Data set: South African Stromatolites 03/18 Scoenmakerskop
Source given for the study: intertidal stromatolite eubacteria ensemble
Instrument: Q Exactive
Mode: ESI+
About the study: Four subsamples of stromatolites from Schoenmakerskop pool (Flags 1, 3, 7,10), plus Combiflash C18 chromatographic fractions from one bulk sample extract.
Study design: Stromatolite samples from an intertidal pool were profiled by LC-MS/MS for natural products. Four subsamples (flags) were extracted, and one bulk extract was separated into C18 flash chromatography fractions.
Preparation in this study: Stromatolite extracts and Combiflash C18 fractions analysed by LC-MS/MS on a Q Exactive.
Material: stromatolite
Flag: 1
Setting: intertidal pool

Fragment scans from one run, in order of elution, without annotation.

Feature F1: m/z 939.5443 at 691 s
91.9054 2.2
120.9666 1.1
131.8419 1.2
407.6590 1.4
496.1707 2.0
497.1836 13.8
524.1654 2.1
556.1965 100.0
569.2028 8.7
574.2075 1.9
587.2156 3.5
597.2098 3.7
628.2493 1.8
629.2253 72.1
661.2548 9.5
939.5361 2.2

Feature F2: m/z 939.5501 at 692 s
91.9022 1.9
91.9071 1.7
173.8931 1.3
199.7717 1.5
496.1754 2.6
497.1839 15.4
524.1679 4.4
556.1960 100.0
569.2079 7.0
587.2162 4.8
597.2009 2.9
629.2259 75.4
661.2490 8.6
782.9725 1.7
939.5461 2.9

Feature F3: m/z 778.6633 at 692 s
81.9877 2.1
88.9172 2.5
91.9030 3.9
95.0856 3.4
109.1020 2.6
144.1020 11.7
162.1139 4.8
236.1496 83.2
418.1959 2.8
447.0611 2.7
482.3853 14.4
496.3970 14.1
500.3946 22.8
514.4122 31.3
691.4913 8.5
778.6598 100.0

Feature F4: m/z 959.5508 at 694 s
91.9027 6.7
227.8977 5.1
410.9345 5.0
527.2038 9.8
545.2162 48.5
577.2419 19.2
621.2337 100.0
649.2265 38.0
663.8757 5.9
899.5306 7.3
927.5257 34.7

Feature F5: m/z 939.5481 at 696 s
91.9058 1.6
100.0058 1.4
159.0060 1.3
476.8004 1.7
497.1838 13.4
524.1673 2.5
556.1963 100.0
569.2041 6.1
587.2157 2.0
597.2136 2.3
629.2260 71.5
661.2525 8.6

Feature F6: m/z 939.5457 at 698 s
82.9025 1.4
158.0742 1.5
163.8270 1.5
185.0034 1.9
497.1823 15.6
524.1682 3.6
556.1956 100.0
557.2026 2.1
569.2071 7.9
574.2055 1.9
597.2090 3.6
629.2256 85.2
661.2578 7.8
888.1475 2.3

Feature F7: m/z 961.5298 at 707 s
228.9120 2.3
252.1672 2.4
357.1858 2.5
519.2001 3.9
525.2103 6.0
545.1827 2.5
547.1997 11.8
579.2238 41.9
595.1218 4.7
595.2172 100.0
609.1949 2.8
654.3811 2.3
682.2259 73.3
872.2466 2.6
927.0746 2.9

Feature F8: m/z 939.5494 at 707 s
442.1992 2.7
469.1884 17.1
497.1806 7.5
501.2153 14.6
514.2180 3.8
515.2317 3.9
523.1998 9.6
524.2028 14.2
525.2222 6.0
527.1921 3.4
541.2086 14.4
542.2122 18.8
555.1885 2.7
556.1958 46.2
556.2813 2.5
557.2599 5.6
569.2042 3.8
572.2244 3.0
573.2404 28.0
574.2430 100.0
601.2293 10.9
602.2326 4.1
629.2272 44.4
633.2573 5.5
660.2467 10.8
661.2504 30.8
852.5430 5.1
939.5566 11.5

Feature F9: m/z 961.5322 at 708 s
100.9392 5.1
170.9341 4.7
196.8375 5.5
409.7668 5.4
525.2184 8.5
547.1950 9.8
579.2203 40.6
595.2172 100.0
682.2261 88.1
683.2389 7.7
718.0033 6.5
927.9748 6.0
935.6323 5.9

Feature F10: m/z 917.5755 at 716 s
77.0109 4.8
124.8488 5.6
149.0740 5.1
463.2115 6.1
503.2444 15.6
506.4982 5.6
519.2411 29.3
521.2549 7.5
536.2422 12.4
537.2490 11.7
551.2675 53.7
552.2721 7.0
565.2440 18.1
576.2368 8.9
579.2556 8.8
608.2624 9.7
639.2820 100.0
731.2441 5.6
781.5730 14.4
885.5685 7.6
917.5760 60.4

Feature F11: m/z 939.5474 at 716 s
91.9060 3.2
208.8438 1.7
258.8382 1.7
397.9529 1.9
479.2849 1.6
497.1836 16.7
521.2495 1.9
524.1710 4.1
525.2131 2.7
526.2164 4.9
543.2253 2.0
556.1960 100.0
558.2139 3.5
559.2163 5.9
569.2084 6.1
573.2392 10.8
574.2374 18.3
580.5386 2.8
587.2217 8.3
597.2152 3.2
601.2319 10.1
602.2319 13.2
629.2261 76.8
661.2516 16.4
939.5586 4.1

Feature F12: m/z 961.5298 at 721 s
91.9036 2.8
519.1650 4.4
525.2137 18.5
534.1874 5.4
541.2084 1.3
547.1955 40.5
548.3824 1.1
549.2104 1.7
550.8140 1.1
578.1768 2.6
579.2229 100.0
591.1856 2.4
595.2172 2.7
607.2136 1.8
623.2117 92.2
651.2069 62.5
682.2247 40.7
683.2316 1.7
719.2565 1.2

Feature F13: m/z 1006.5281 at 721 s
145.8260 1.5
233.8521 2.0
281.1537 1.4
291.3495 1.6
330.8880 1.6
469.1850 2.2
513.1806 11.7
525.2143 25.4
527.1957 4.0
555.1882 18.0
586.2052 5.0
601.2299 100.0
628.2164 7.0
646.5222 1.8
660.2385 10.1
879.5252 9.5
938.5371 2.2

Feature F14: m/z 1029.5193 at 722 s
76.9748 4.4
91.9033 9.5
437.8625 6.6
519.1672 8.3
525.2124 10.0
547.1938 33.5
579.2233 100.0
594.2089 6.1
595.2147 8.8
623.2112 92.7
651.2065 82.1
653.2104 6.2
682.2234 67.1
705.2136 9.2
778.3606 7.0

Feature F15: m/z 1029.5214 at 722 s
91.9058 9.5
450.1588 6.0
525.2169 6.0
533.4516 5.6
534.1867 8.1
547.1953 31.4
579.2225 100.0
595.2207 7.0
623.2119 69.3
651.2082 65.2
682.2259 66.0
705.2116 9.9
768.3463 6.7

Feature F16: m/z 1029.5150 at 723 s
91.9052 8.8
246.9890 6.8
525.2106 8.2
547.1953 37.6
579.2239 100.0
595.2175 10.0
602.6686 7.3
623.2100 73.3
651.2086 56.9
682.2261 62.2
705.2055 9.8
729.9095 7.4

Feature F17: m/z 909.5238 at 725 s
158.1212 5.8
168.9847 6.7
245.2713 5.2
332.7603 6.8
447.8782 6.9
539.2446 30.1
841.4933 13.1
909.5180 100.0

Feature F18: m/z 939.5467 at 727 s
91.9025 1.7
111.0090 1.6
136.1401 1.4
214.0139 1.3
399.3293 1.8
469.1845 1.7
470.1887 3.3
496.1782 2.5
497.1838 12.0
513.1754 5.2
514.1786 5.0
524.1665 2.9
525.2148 8.7
526.2179 11.1
543.2253 3.3
555.1883 4.1
556.1957 100.0
569.2034 6.8
574.2366 4.4
587.2111 4.1
597.2068 2.9
601.2302 26.5
602.2321 50.2
629.2261 80.0
660.2420 2.0
661.2465 13.7
802.0660 1.8
939.5447 2.4

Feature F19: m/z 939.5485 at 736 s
94.8991 1.9
129.9104 1.8
214.1863 1.8
233.9022 1.7
374.2114 2.0
441.0522 1.8
496.1776 3.3
497.1806 17.7
510.1976 2.4
524.1732 3.7
556.1958 100.0
569.2022 8.6
582.5262 2.0
587.2150 2.6
597.2033 4.2
602.2345 2.1
629.2255 80.1
661.2509 6.3
896.5278 2.1
939.5378 2.6

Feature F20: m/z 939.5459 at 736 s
296.1058 1.5
358.1152 1.4
497.1827 14.9
524.1666 3.0
525.8380 1.5
556.1962 100.0
569.2046 7.2
574.2034 3.6
587.2164 2.6
597.2072 3.1
602.2338 2.7
629.2256 69.2
661.2524 8.5

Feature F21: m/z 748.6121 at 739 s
184.0735 2.2
189.0911 100.0
229.1230 2.5
392.8777 1.8
460.2020 1.7
501.7467 2.2
661.5369 24.5
674.5723 5.2
702.5822 2.1
748.6017 14.7

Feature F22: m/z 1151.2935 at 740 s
91.0575 100.0
92.0560 9.2
93.0545 9.1
149.0454 10.2
167.0558 29.7
225.0428 17.3
226.0434 9.2
227.0407 9.4
239.0948 9.8
285.0098 37.1
286.0102 23.9
287.0076 32.4
299.0615 41.0
300.0627 26.5
301.0597 33.2
302.0612 11.1
355.0706 42.6
356.0705 40.4
357.0689 45.8
358.0699 25.2
359.0282 32.4
360.0291 28.6
361.0267 38.6
362.0267 20.4
373.1036 9.5
430.0887 9.7
431.0883 15.3
1151.2817 57.4

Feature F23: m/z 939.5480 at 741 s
91.9046 2.6
169.0922 1.4
218.1440 1.3
496.1734 2.5
497.1827 18.0
524.1696 1.8
556.1958 100.0
569.2030 7.2
574.2066 3.0
587.2079 3.0
590.9537 1.5
597.2080 3.2
629.2252 63.7
661.2537 9.6

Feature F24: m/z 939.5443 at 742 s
99.0885 1.4
296.1458 1.5
446.3264 1.9
497.1818 16.3
541.1691 1.9
556.1959 100.0
569.2015 5.4
574.2157 2.7
597.2067 2.7
629.2252 80.1
635.0554 1.7
661.2531 9.3

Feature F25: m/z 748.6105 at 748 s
107.0862 1.9
113.0595 3.1
146.1019 1.8
184.0733 2.4
189.0912 100.0
202.8635 1.9
237.2433 2.1
440.7617 2.4
567.1185 2.1
661.5381 35.1
674.5708 6.0
748.6067 19.9

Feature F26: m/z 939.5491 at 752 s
183.1872 1.3
461.7327 1.6
497.1846 14.6
515.1914 1.5
524.1699 3.0
556.1956 100.0
569.2037 6.1
574.2039 1.8
587.2150 2.5
606.0490 1.5
629.2250 68.4
661.2477 8.0
939.5580 2.2

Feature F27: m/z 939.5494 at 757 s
91.9055 1.7
192.0673 1.5
427.9034 1.6
443.1767 1.4
496.1749 2.4
497.1826 11.9
524.1684 2.4
556.1958 100.0
569.2048 5.6
587.2156 2.6
597.2006 3.1
629.2249 65.1
661.2468 7.9

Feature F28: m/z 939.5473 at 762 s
307.7000 1.9
401.4381 1.7
416.3929 1.6
497.1821 14.6
502.5236 1.7
524.1630 2.4
556.1958 100.0
569.2036 5.9
587.2073 2.4
597.2023 3.7
629.2255 65.0
661.2491 8.2
858.3579 1.8

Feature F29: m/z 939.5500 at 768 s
237.0802 2.0
308.1168 1.9
497.1783 14.2
524.1688 3.5
539.8360 1.9
556.1957 100.0
569.1990 5.1
574.2032 3.5
629.2257 69.0
661.2484 8.1
729.1117 2.2
819.6479 2.6

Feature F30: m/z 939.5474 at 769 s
102.9364 1.7
108.0438 1.9
127.0920 1.7
147.1616 1.8
215.1280 1.9
434.3002 2.4
488.1808 2.7
497.1837 15.5
524.1664 2.6
556.1955 100.0
569.2039 7.8
597.2148 3.8
629.1201 4.5
629.2247 64.5
661.2500 4.6

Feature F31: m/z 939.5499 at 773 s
96.8679 1.8
130.0677 1.8
497.1804 16.8
541.1774 2.4
550.1636 2.4
556.1959 100.0
569.2045 6.9
597.2195 3.4
629.2258 67.8
661.2529 6.3

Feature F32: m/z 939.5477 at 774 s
185.7870 2.3
263.2348 2.4
365.6550 3.0
497.1850 15.7
506.1971 2.6
556.1956 100.0
556.2824 5.5
569.2031 8.4
629.2249 78.7
661.2527 5.5
689.9934 2.7
875.5620 3.1

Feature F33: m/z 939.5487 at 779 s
91.9029 3.2
111.0688 2.5
113.0702 2.8
113.1176 2.5
131.8262 2.8
145.1573 2.5
221.9313 2.6
254.2047 2.6
455.7472 2.7
497.1807 14.9
524.8639 2.8
556.1959 100.0
569.2053 4.1
587.2133 3.3
597.2056 3.0
629.2241 63.4
661.2532 5.8

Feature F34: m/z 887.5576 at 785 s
91.9047 4.5
92.0549 1.7
174.1509 1.9
282.7514 2.6
392.8901 2.0
411.8880 2.7
433.2387 2.3
459.2153 9.4
460.2230 4.8
461.2307 4.5
473.2321 8.3
487.2459 5.0
503.9333 2.0
515.2438 4.6
533.2558 13.3
539.2413 12.9
549.2402 7.6
575.2646 4.7
592.2693 2.5
593.2761 9.2
603.5961 2.3
608.2628 3.0
609.2729 11.7
624.3599 2.4
827.5466 14.9
887.5601 100.0

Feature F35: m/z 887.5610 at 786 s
94.1018 1.4
459.2184 7.2
460.2217 4.2
461.2333 4.8
473.2326 7.3
487.2488 5.0
515.2419 4.0
517.2652 2.1
519.2410 1.9
533.2551 12.3
539.2424 17.8
547.2735 2.4
549.2471 1.6
575.2653 5.7
593.2772 7.1
609.2618 4.5
809.5421 1.8
827.5497 14.0
887.5613 100.0

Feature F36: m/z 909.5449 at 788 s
104.9859 3.6
154.9066 3.2
239.0947 4.6
465.6826 3.9
539.2433 39.0
631.2217 10.3
909.5491 100.0

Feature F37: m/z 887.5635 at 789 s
91.9040 2.7
127.0956 1.6
184.0816 1.6
379.0604 1.5
399.2160 1.7
433.2393 1.9
459.2178 10.0
460.2263 3.1
461.2332 5.0
462.1132 1.7
473.2338 6.4
487.2470 3.5
515.2443 4.1
517.2583 3.2
533.2547 14.4
539.2448 10.4
547.2715 3.5
575.2633 6.4
592.2625 2.5
593.2756 10.0
609.2690 1.9
689.5610 1.7
809.5303 4.0
827.5415 9.9
887.5628 100.0

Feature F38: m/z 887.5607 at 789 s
196.8144 1.4
248.1416 1.5
459.2197 9.3
460.2273 2.7
461.2309 4.2
473.2332 6.1
487.2473 4.2
515.2404 3.7
517.2542 1.9
533.2553 12.4
539.2413 11.3
575.2648 7.0
592.2640 1.9
593.2769 10.6
620.5200 1.7
799.5493 1.9
809.5359 2.6
827.5471 11.8
855.5296 1.7
887.5599 100.0

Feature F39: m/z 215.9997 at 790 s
87.9771 100.0
91.9018 4.5
91.9075 4.8
107.9287 2.5
123.0805 4.6
125.0973 2.6
149.1407 2.2
159.1345 2.5
173.9888 54.7

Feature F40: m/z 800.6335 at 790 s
81.0698 5.1
113.0600 4.9
221.9332 3.0
384.8147 4.1
417.2968 3.8
434.9720 3.5
488.9627 4.3
612.5898 4.4
713.5706 100.0
726.6072 17.3
777.3332 3.4
800.6384 62.8

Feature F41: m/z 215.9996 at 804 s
77.0422 2.0
87.9771 100.0
123.0804 3.3
173.9888 57.3
175.0349 5.4

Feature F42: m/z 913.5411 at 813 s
91.9015 6.4
91.9064 13.1
187.1883 6.3
209.7699 6.9
336.0045 7.1
382.9118 5.9
445.2021 16.0
459.2147 14.0
473.2317 41.7
495.2385 42.3
517.2213 100.0
518.2325 46.2
519.2399 11.5
525.2833 8.7
531.2343 12.1
559.2318 11.5
590.2516 18.0
591.2573 71.9
635.2481 69.1
742.7736 7.6
869.5527 10.3
913.5348 49.6

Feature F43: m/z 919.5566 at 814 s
101.0707 3.0
274.3205 2.2
347.3406 2.4
477.7404 2.6
481.2274 3.5
495.2371 3.1
503.2088 4.1
525.2484 6.1
539.2310 3.5
549.2141 5.1
553.2449 100.0
554.2526 30.2
581.2413 5.6
609.2341 9.7
613.6265 3.3
623.2516 5.3
638.7507 2.7
641.2616 29.3
648.2816 2.3
796.1443 2.3
832.5490 2.4
861.9519 2.4
895.0281 2.4
919.5504 9.2

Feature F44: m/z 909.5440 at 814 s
78.0755 3.7
130.1540 4.1
202.9435 4.8
332.9762 4.9
454.8152 4.8
512.2163 8.2
539.2426 9.1
555.1581 7.1
555.2370 89.3
583.6630 5.4
631.2238 18.6
909.5456 100.0

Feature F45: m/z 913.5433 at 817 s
91.9057 5.6
132.9383 2.9
166.8069 3.1
204.1424 3.4
423.2174 6.1
445.2003 14.3
459.2159 12.5
473.2317 39.2
474.2417 3.7
495.2397 42.8
517.2211 100.0
518.2287 43.4
531.2372 7.1
546.2585 4.9
559.2299 7.2
560.2006 3.3
573.2467 10.5
576.3271 4.0
590.2541 16.5
591.2577 68.4
634.2416 5.8
635.2478 62.3
834.1539 3.4
869.5536 6.6
913.5414 57.2

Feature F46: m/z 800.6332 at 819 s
91.9028 7.8
91.9080 4.6
105.8742 3.7
107.0296 3.3
113.0603 4.7
160.0662 4.0
195.0018 3.7
417.2999 8.3
431.3146 10.0
615.6448 5.3
713.5710 100.0
726.6001 16.4
800.6356 69.3

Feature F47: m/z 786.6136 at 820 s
83.8682 1.3
85.0287 2.4
86.0966 9.9
91.9043 3.3
104.1069 1.4
113.0599 3.3
124.0401 1.2
125.0002 5.0
135.1165 1.2
159.8652 1.3
184.0735 100.0
196.1979 1.4
417.2975 5.9
430.3298 2.0
699.5535 51.3
712.5850 11.2
786.6202 31.3

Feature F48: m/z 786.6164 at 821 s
86.0966 9.7
104.1070 1.0
113.0597 1.8
125.0000 4.5
184.0735 100.0
234.0974 1.4
417.2978 2.0
699.5537 24.5
712.5866 5.8
786.6206 16.5

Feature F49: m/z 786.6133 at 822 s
86.0966 9.9
113.0598 1.1
124.9998 5.0
184.0735 100.0
417.2973 2.6
699.5544 18.5
712.5866 3.6
786.6197 14.4

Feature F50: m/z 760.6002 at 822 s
86.0966 9.1
91.9047 1.1
113.0597 1.7
124.9999 4.2
184.0735 100.0
206.0656 1.2
234.0982 1.4
391.2822 1.4
417.2974 1.1
571.4733 1.1
605.5496 1.0
673.5389 25.8
686.5701 5.2
760.6048 20.0

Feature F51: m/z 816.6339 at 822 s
85.1017 4.0
91.9066 4.5
124.8591 3.0
124.9370 4.1
140.0683 60.8
146.9819 6.5
334.9898 2.9
391.3185 4.1
417.2988 16.8
431.3141 10.6
567.0661 3.2
695.5579 100.0
699.5566 6.4
729.5707 28.4
742.6302 4.2
748.4982 6.2
754.6292 13.2
757.5151 8.5
758.2509 3.6
816.6398 61.3

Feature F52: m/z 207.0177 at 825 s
84.9460 1.3
102.9564 1.2
115.9642 100.0
116.9720 6.7
133.9747 36.6
138.9801 2.1
142.9759 1.5
148.0869 1.4
155.9748 1.4
156.9908 9.4
165.1140 2.0
165.9912 8.2
184.0017 16.7
190.0975 1.4
207.0175 2.0
